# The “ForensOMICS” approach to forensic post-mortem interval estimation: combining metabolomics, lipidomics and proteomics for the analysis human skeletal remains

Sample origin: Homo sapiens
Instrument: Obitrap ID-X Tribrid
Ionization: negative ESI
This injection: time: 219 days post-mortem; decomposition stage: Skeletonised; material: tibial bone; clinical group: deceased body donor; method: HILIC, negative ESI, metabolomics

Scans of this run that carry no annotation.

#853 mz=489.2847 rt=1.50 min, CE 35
strong (>30%): 68.9953 112.9849
medium (5-30%): 79.8786 92.0133 95.0227 199.0710 247.9299 296.7771 308.8911 421.4483

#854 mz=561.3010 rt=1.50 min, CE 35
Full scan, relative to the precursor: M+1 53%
strong (>30%): 86.0066 112.9849 132.0295 243.7655 430.7373 504.5880

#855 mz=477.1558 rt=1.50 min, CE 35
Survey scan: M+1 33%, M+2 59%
strong (>30%): 477.1556
medium (5-30%): 95.9411 156.8285 199.2456 261.8659 338.7540

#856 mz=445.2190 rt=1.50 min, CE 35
strong (>30%): 68.9952 112.9849

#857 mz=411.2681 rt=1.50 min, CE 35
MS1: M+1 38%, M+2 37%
strong (>30%): 99.0787 222.0238 279.3214 362.3182 394.1812

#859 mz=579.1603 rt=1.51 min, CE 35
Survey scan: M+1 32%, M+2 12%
strong (>30%): 112.9849
medium (5-30%): 181.9294 369.1042 415.1701

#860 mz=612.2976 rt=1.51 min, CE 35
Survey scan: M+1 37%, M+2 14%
strong (>30%): 112.9849
medium (5-30%): 82.9262 187.9995 434.2092

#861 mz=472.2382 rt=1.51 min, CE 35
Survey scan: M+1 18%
strong (>30%): 75.9865 92.9676 192.7982 319.8206

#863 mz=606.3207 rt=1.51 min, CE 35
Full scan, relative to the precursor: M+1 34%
strong (>30%): 93.9959 104.9484 112.9847 114.0051 169.1462 175.1190 456.4469

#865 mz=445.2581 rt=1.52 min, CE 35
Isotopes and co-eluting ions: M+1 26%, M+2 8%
strong (>30%): 68.9952 112.9849

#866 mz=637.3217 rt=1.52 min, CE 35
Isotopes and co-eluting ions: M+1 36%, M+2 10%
strong (>30%): 112.9848
medium (5-30%): 209.2020 213.0122 241.9858 470.9089 547.8333

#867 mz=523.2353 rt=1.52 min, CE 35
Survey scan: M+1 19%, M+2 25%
strong (>30%): 112.9850 127.9232 164.8213 226.0077 231.7824 259.8669 277.9437 396.3926 468.9970 518.5660
